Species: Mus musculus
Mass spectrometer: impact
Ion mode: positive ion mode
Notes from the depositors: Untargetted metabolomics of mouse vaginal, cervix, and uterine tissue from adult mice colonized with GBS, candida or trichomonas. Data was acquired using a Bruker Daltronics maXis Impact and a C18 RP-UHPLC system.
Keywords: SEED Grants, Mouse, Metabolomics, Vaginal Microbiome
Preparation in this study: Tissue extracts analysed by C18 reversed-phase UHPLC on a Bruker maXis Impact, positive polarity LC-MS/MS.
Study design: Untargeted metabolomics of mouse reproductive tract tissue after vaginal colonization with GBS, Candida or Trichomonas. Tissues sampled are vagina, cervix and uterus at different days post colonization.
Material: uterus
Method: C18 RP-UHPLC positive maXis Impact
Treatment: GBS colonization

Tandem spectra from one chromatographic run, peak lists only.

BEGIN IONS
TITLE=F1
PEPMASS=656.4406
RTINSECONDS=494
656.4400 100
653.4102 14
654.4060 9
184.0734 9
519.2648 4
END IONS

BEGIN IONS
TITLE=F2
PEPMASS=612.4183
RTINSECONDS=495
612.4138 100
86.0942 3
184.0735 3
END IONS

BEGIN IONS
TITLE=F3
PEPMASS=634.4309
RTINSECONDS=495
634.4304 100
631.4097 7
226.9493 6
631.0725 5
184.0729 4
END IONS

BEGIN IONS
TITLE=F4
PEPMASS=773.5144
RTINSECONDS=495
184.0734 100
773.5155 40
185.0770 6
629.5534 3
756.5171 3
END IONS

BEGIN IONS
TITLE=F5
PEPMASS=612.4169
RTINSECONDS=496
612.4159 100
506.3597 2
478.3318 2
283.2665 2
END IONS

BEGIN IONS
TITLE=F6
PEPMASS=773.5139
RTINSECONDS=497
184.0735 100
773.5151 50
185.0780 7
756.5120 4
END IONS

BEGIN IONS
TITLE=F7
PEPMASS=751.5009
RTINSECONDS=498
751.4997 100
184.0723 20
567.4017 9
691.3909 9
361.2725 6
749.4481 5
570.5241 5
748.4766 4
694.5169 4
146.9827 3
END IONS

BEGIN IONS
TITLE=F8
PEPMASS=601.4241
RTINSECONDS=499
301.2127 100
389.2535 45
505.3222 33
363.2205 28
447.2919 26
506.3337 25
117.0918 22
371.2305 22
341.3029 19
184.0747 17
END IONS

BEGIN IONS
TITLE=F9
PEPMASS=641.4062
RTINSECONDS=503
641.4081 100
283.2629 63
255.2316 24
311.2957 20
639.3922 18
284.2669 13
256.2365 5
312.2984 5
END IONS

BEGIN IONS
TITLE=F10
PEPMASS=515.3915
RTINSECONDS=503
515.3913 100
184.0748 3
240.9155 3
513.2758 2
385.2793 2
END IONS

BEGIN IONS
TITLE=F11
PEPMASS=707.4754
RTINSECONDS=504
707.4752 100
184.0734 75
523.4479 5
365.3023 5
185.0750 5
705.4774 5
704.4688 4
705.4085 4
301.2119 4
311.2926 3
END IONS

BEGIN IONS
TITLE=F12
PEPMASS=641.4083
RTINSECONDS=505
641.4067 100
283.2631 64
255.2315 26
311.2942 26
639.3930 16
284.2679 14
312.2980 5
256.2360 5
285.2687 2
END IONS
